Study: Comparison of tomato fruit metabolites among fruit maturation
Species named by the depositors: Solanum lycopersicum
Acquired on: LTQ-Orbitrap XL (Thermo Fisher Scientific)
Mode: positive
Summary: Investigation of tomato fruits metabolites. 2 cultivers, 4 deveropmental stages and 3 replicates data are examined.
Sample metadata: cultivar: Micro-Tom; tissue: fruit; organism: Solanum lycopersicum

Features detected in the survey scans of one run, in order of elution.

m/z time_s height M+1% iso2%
325.113 685 7.4e4 - -
168.651 685 5.5e4 - -
400.257 685 5.4e4 48 -
276.180 686 3.2e5 17 -
254.102 686 1.8e5 - -
198.097 686 1.7e5 - -
204.087 686 1.5e5 - -
211.133 686 1.1e5 - -
237.087 686 1.1e5 - -
238.071 686 9.4e4 - -
112.112 686 8.6e4 - -
236.092 686 7.9e4 - -
169.153 686 7.0e4 - -
428.155 686 6.6e4 - -
104.071 686 6.2e4 - -
353.318 686 5.9e4 - -
223.118 686 5.7e4 - -
379.100 686 4.9e4 - -
258.194 686 4.2e4 - -
556.148 687 3.1e5 24 -
160.643 687 1.9e5 10 -
177.666 687 1.1e5 20 -
279.243 687 9.2e4 - -
133.101 687 5.4e4 - -
198.801 687 4.7e4 - -
597.181 688 3.3e5 28 5
129.139 688 3.2e5 9 -
442.192 688 9.7e4 - -
374.144 690 3.1e5 15 -
822.303 690 1.3e5 45 -
475.211 690 4.5e4 - -
394.243 691 2.2e5 19 -
371.254 691 1.1e5 34 -
407.155 691 1.0e5 27 -
367.196 691 7.0e4 - -
187.133 691 6.4e4 - -
177.172 691 4.9e4 - -
197.117 693 5.1e4 - -
384.223 693 4.2e4 - -
178.175 694 2.6e5 - -
389.155 694 1.1e5 16 -
254.102 695 1.8e5 - -
476.140 695 1.3e5 18 -
210.076 695 6.8e4 - -
198.097 697 1.5e5 - -
422.202 697 9.8e4 - -
238.071 697 8.5e4 - -
248.113 697 8.4e4 - -
442.228 697 7.4e4 - -
405.231 697 4.5e4 - -
308.113 697 4.3e4 - -
353.171 698 3.9e5 16 -
432.259 698 1.0e5 23 -
226.152 698 5.7e4 - -
506.187 698 4.8e4 - -
905.256 698 4.2e4 49 -
274.201 702 2.2e5 22 -
161.149 702 1.6e5 19 -
372.129 703 3.1e5 19 -
209.117 703 2.3e5 13 -
369.191 703 2.1e5 18 -
163.039 703 1.7e5 10 -
202.090 703 1.5e5 - -
295.102 703 9.7e4 - -
443.100 703 9.3e4 - -
368.259 703 9.2e4 41 -
191.107 703 8.8e4 - -
251.149 703 8.2e4 - -
383.191 703 7.4e4 - -
442.092 703 6.9e4 - -
792.401 703 5.7e4 45 -
214.067 703 5.4e4 - -
413.139 703 4.7e4 - -
794.381 705 1.7e5 43 -
788.391 705 8.5e4 49 -
327.334 705 5.0e4 - -
198.097 706 3.0e5 - -
180.087 706 3.0e5 - -
434.238 706 1.7e5 17 -
122.096 706 1.5e5 - -
411.162 706 1.4e5 21 -
141.091 706 1.2e5 - -
544.202 706 4.2e4 - -
162.076 708 4.4e4 - -
187.123 709 2.4e5 - -
104.071 709 6.3e4 - -
206.045 709 6.1e4 - -
329.105 709 5.2e4 - -
216.123 709 4.6e4 - -
340.160 711 2.0e5 16 -
160.141 711 2.0e5 - -
556.239 711 1.6e5 28 -
392.191 711 1.4e5 12 -
237.087 711 1.4e5 - -
246.170 711 7.1e4 - -
213.112 711 7.0e4 - -
225.112 711 6.7e4 - -
404.191 711 5.7e4 - -
387.165 711 5.6e4 - -
170.096 711 4.3e4 - -
231.113 711 4.3e4 - -
204.087 712 1.6e5 - -
224.055 712 1.1e5 - -
341.138 712 1.0e5 - -
161.044 712 7.5e4 - -
385.092 712 4.6e4 - -
327.326 712 4.3e4 - -
474.260 714 9.7e4 23 -
464.212 714 6.6e4 - -
325.113 714 5.6e4 - -
150.020 716 5.0e4 - -
266.123 716 4.3e4 - -
404.228 717 3.6e5 17 -
189.127 717 3.4e5 14 -
382.207 719 9.7e4 - -
304.175 719 7.0e4 - -
185.117 719 4.8e4 - -
276.217 720 2.6e5 16 -
141.959 720 1.3e5 - -
123.080 720 9.8e4 - -
171.102 720 8.3e4 - -
125.986 720 5.7e4 - -
181.122 720 4.3e4 - -
169.086 722 1.8e5 - -
454.228 722 6.7e4 - -
440.148 722 4.7e4 - -
111.080 722 4.2e4 - -
198.097 724 2.4e5 - -
437.202 724 1.2e5 22 -
504.219 724 9.7e4 25 -
627.156 724 7.5e4 32 -
487.192 725 2.3e5 27 -
325.139 725 1.1e5 - -
153.127 725 5.8e4 - -
184.175 725 5.6e4 - -
419.191 725 5.5e4 - -
340.197 725 5.3e4 - -
204.087 727 1.5e5 13 -
391.196 727 5.7e4 - -
280.995 727 5.0e4 - -
246.134 727 4.3e4 - -
444.165 728 3.2e5 25 -
462.176 728 2.7e5 25 10
223.118 728 4.6e4 - -
852.313 728 4.5e4 34 -
163.060 729 2.9e5 8 -
387.128 729 2.5e5 16 -
248.113 729 1.3e5 10 -
224.055 729 1.2e5 - -
238.071 729 1.1e5 - -
596.255 729 5.4e4 - -
404.155 731 1.8e5 17 -
207.065 731 1.6e5 15 -
626.229 731 9.8e4 19 -
104.071 731 6.5e4 - -
614.302 731 4.7e4 - -
290.150 731 4.3e4 - -
230.175 733 1.2e5 - -
499.145 733 4.8e4 - -
279.988 733 4.2e4 - -
356.191 734 1.0e5 15 -
524.234 734 9.6e4 25 -
206.045 734 8.1e4 - -
475.211 734 7.9e4 - -
161.044 734 7.8e4 - -
613.170 734 6.9e4 - -
406.243 734 6.7e4 - -
206.081 734 6.7e4 - -
209.154 734 6.0e4 - -
320.243 736 1.2e5 19 -
400.218 736 1.0e5 - -
584.255 736 6.6e4 - -
337.187 736 6.5e4 - -
806.308 736 4.8e4 40 -
816.350 741 2.1e5 36 -
480.171 741 5.7e4 - -
104.071 744 5.9e4 - -
361.149 746 2.7e5 17 -
193.086 746 8.1e4 - -
523.202 746 7.3e4 25 -
199.096 746 5.4e4 - -
420.186 747 1.0e5 16 -
274.201 749 1.3e5 17 -
527.286 749 7.1e4 33 -
128.042 749 6.5e4 - -
413.207 749 5.5e4 - -
456.171 749 4.8e4 - -
204.087 751 1.5e5 - -
177.055 751 4.9e4 - -
675.782 753 6.3e4 54 -
889.261 753 4.3e4 - -
635.248 755 9.3e4 25 -
340.197 755 6.0e4 - -
628.245 756 8.5e4 32 -
640.245 756 8.2e4 33 -
336.155 758 1.2e5 33 -
205.143 758 6.2e4 - -
582.276 758 6.0e4 30 -
427.145 758 4.5e4 - -
211.133 760 2.3e5 14 -
384.223 760 1.1e5 19 -
445.134 760 7.2e4 - -
203.128 760 4.6e4 - -
193.122 760 4.2e4 - -
326.181 760 4.2e4 - -
391.196 761 1.7e5 21 -
382.207 761 1.3e5 16 -
390.139 761 7.0e4 70 -
373.113 761 6.8e4 - -
197.081 761 6.3e4 - -
436.254 761 5.3e4 - -
526.249 765 5.6e4 20 -
180.087 766 1.9e5 - -
492.207 766 1.6e5 22 -
248.113 766 1.5e5 - -
469.131 766 1.4e5 - -
536.197 766 4.2e4 - -
153.055 768 2.6e5 10 -
285.097 768 1.6e5 18 -
484.200 768 1.1e5 21 -
442.192 768 1.1e5 21 -
447.150 768 1.0e5 22 -
315.107 768 6.3e4 - -
702.297 768 5.6e4 42 -
337.176 769 1.7e5 19 -
407.155 769 5.6e4 - -
198.097 771 1.7e5 - -
665.292 771 6.5e4 36 -
131.049 772 5.6e4 - -
474.586 772 4.5e4 70 -
252.087 774 1.4e5 13 -
542.244 774 1.0e5 28 -
437.202 774 9.0e4 27 -
202.123 774 7.6e4 - -
512.270 774 7.6e4 - -
422.202 774 5.8e4 - -
525.218 775 1.8e5 23 -
183.102 775 9.1e4 - -
419.191 775 8.4e4 - -
201.112 775 7.8e4 - -
153.127 775 7.5e4 - -
363.165 775 6.0e4 - -
130.526 775 5.3e4 - -
692.346 777 1.1e5 33 -
182.081 777 4.5e4 - -
223.118 777 4.3e4 - -
146.081 778 8.6e4 - -
524.234 778 4.7e4 - -
170.118 780 5.7e4 - -
398.202 780 4.8e4 - -
462.176 782 2.3e5 24 -
444.165 782 9.5e4 23 -
188.128 782 8.4e4 - -
231.106 782 7.2e4 - -
503.223 783 5.9e4 - -
436.218 783 5.0e4 - -
391.196 785 1.2e5 23 -
548.234 786 1.5e5 22 -
387.128 788 1.6e5 20 -
207.065 788 1.1e5 - -
147.044 788 1.0e5 - -
513.197 788 5.0e4 - -
369.118 789 1.4e5 18 -
161.044 791 6.5e4 - -
198.805 791 4.3e4 - -
163.060 793 2.6e5 - -
237.087 793 1.3e5 - -
104.071 793 5.9e4 - -
185.107 793 4.9e4 - -
352.160 794 1.3e5 13 -
264.147 794 6.6e4 - -
452.249 796 2.2e5 23 -
207.102 796 1.1e5 11 -
225.112 796 4.5e4 - -
418.207 796 4.5e4 - -
337.187 797 2.2e5 22 -
290.196 797 9.5e4 - -
404.191 797 8.4e4 24 -
206.045 797 8.1e4 - -
248.113 799 1.5e5 - -
387.165 799 7.5e4 - -
652.281 800 2.2e5 32 -
198.097 800 1.7e5 - -
561.193 800 5.3e4 - -
374.144 800 4.4e4 - -
654.297 802 1.5e5 33 -
475.211 802 8.2e4 17 -
110.060 802 6.5e4 - -
172.133 802 4.5e4 - -
693.235 803 7.9e4 36 -
611.161 805 9.1e4 26 -
432.280 805 5.8e4 - -
742.212 810 2.3e5 40 9
540.229 810 5.2e4 - -
492.207 813 2.5e5 24 -
201.008 816 2.0e5 - -
155.003 816 4.4e4 - -
327.318 818 4.5e4 - -
434.202 820 7.7e4 - -
628.245 820 7.7e4 27 -
364.197 820 7.2e4 - -
512.270 820 4.3e4 - -
352.160 822 7.3e4 - -
240.159 823 3.7e5 12 -
582.276 823 1.9e5 - -
465.281 823 6.5e4 - -
448.181 823 5.4e4 - -
470.177 823 4.8e4 - -
459.216 828 1.0e5 22 -
583.279 828 4.7e4 - -
444.244 828 4.3e4 - -
626.213 830 4.6e4 - -
232.191 831 3.1e5 14 -
419.191 831 2.3e5 19 -
437.202 831 2.3e5 19 -
153.127 831 1.8e5 8 -
902.350 831 9.2e4 48 -
337.092 831 9.0e4 - -
384.223 831 7.6e4 - -
401.180 831 6.2e4 - -
163.039 831 4.7e4 - -
454.228 833 7.2e4 - -
475.211 833 4.2e4 - -
614.208 834 1.6e5 31 -
524.234 834 8.2e4 27 -
476.191 834 5.7e4 - -
273.076 834 5.3e4 - -
435.128 834 5.0e4 - -
517.600 836 7.9e4 100 -
192.066 836 5.1e4 - -
638.244 836 5.0e4 - -
368.155 837 1.8e5 14 -
546.254 837 9.2e4 29 -
124.039 837 6.1e4 - -
387.128 840 2.0e5 16 -
272.270 840 1.0e5 18 -
369.118 840 6.5e4 - -
1020.319 840 6.0e4 45 -
207.065 842 1.2e5 10 -
492.186 847 2.3e5 25 -
474.176 847 7.4e4 - -
742.213 847 5.4e4 31 -
652.281 848 1.8e5 26 -
238.071 848 1.2e5 - -
144.066 848 5.7e4 - -
408.259 848 5.5e4 - -
327.339 848 4.2e4 - -
353.166 850 8.0e4 - -
235.185 851 5.2e4 - -
285.158 851 4.9e4 - -
351.203 851 4.8e4 - -
158.003 853 2.0e5 - -
132.004 853 5.0e4 - -
700.281 857 2.0e5 35 -
365.877 857 1.0e5 75 -
548.312 857 9.1e4 50 -
315.180 857 8.6e4 - -
540.229 857 7.7e4 - -
135.117 858 2.1e5 9 -
153.127 858 1.6e5 10 -
333.191 858 1.4e5 16 -
350.217 858 8.5e4 16 -
387.201 858 7.0e4 - -
615.241 860 1.1e5 26 -
378.249 860 4.4e4 - -
187.133 862 4.6e4 - -
243.123 863 3.1e5 12 -
207.102 863 7.5e4 - -
304.175 863 5.0e4 - -
445.134 863 5.0e4 - -
394.243 863 4.6e4 - -
225.112 865 1.4e5 - -
206.081 865 8.3e4 - -
556.204 865 7.8e4 - -
444.244 865 7.4e4 25 -
502.228 865 7.3e4 - -
104.071 865 5.9e4 - -
335.184 865 5.8e4 39 -
669.361 865 5.4e4 36 -
251.034 865 4.4e4 - -
761.250 866 3.8e5 40 9
582.276 866 1.5e5 33 -
231.106 866 8.3e4 - -
778.277 866 5.5e4 - -
205.143 868 4.9e4 - -
384.223 870 9.1e4 18 -
605.237 871 9.0e4 35 -
682.255 871 6.1e4 37 -
254.102 874 3.3e5 14 -
236.092 874 1.5e5 - -
364.197 876 1.2e5 16 -
214.107 876 6.0e4 - -
476.306 876 5.6e4 - -
556.239 876 5.4e4 - -
212.092 878 3.0e5 - -
430.255 878 2.4e5 23 -
490.228 878 1.5e5 15 -
1020.319 878 1.4e5 46 -
629.257 878 1.3e5 32 -
702.297 878 6.9e4 39 -
